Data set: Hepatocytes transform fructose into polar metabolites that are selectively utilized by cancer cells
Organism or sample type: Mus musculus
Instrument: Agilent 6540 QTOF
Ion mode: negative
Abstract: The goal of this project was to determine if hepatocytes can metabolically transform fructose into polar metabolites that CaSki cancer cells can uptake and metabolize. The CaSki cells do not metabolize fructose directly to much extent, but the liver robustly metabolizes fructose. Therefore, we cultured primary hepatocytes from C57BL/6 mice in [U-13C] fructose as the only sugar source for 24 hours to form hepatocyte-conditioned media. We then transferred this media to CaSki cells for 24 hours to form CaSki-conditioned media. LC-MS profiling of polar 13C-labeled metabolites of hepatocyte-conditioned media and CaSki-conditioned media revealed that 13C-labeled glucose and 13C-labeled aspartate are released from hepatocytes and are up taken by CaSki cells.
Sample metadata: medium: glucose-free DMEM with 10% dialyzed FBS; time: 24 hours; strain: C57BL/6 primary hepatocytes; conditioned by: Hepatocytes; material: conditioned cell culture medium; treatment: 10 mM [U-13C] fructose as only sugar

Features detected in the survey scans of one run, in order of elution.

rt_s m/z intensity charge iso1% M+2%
579 198.957 6.7e2 - - -
580 386.058 6.9e2 - - -
580 322.985 6.6e2 - - -
580 214.837 6.4e2 - - -
581 146.037 1.7e3 - - -
581 365.987 7.7e2 - - -
581 148.036 6.6e2 - - -
581 272.006 6.2e2 - - -
581 373.099 6.1e2 - - -
581 105.037 6.0e2 - - -
582 384.058 2.0e3 - - -
582 376.105 5.7e2 - - -
583 381.045 1.4e3 1 36 -
583 444.978 1.4e3 - - -
583 107.937 7.4e2 - - -
583 119.001 6.6e2 - - -
583 212.837 6.3e2 - - -
584 444.973 1.2e3 - - -
584 163.029 1.1e3 - - -
584 364.992 7.4e2 - - -
584 172.907 6.6e2 - - -
584 426.838 6.1e2 - - -
585 135.037 6.9e2 - - -
585 116.060 6.8e2 - - -
586 350.925 9.8e2 - - -
586 275.011 6.3e2 - - -
587 759.190 1.0e3 - - -
587 158.991 9.4e2 - - -
587 234.927 8.1e2 - - -
587 60.012 6.9e2 - - -
588 461.903 6.5e2 - - -
588 330.983 5.8e2 - - -
589 165.030 1.4e3 - - -
589 338.911 8.3e2 - - -
589 158.953 8.1e2 - - -
589 180.999 6.4e2 - - -
590 177.040 1.8e3 - - -
590 178.039 1.6e3 - - -
590 203.060 1.2e3 - - -
590 87.009 1.1e3 - - -
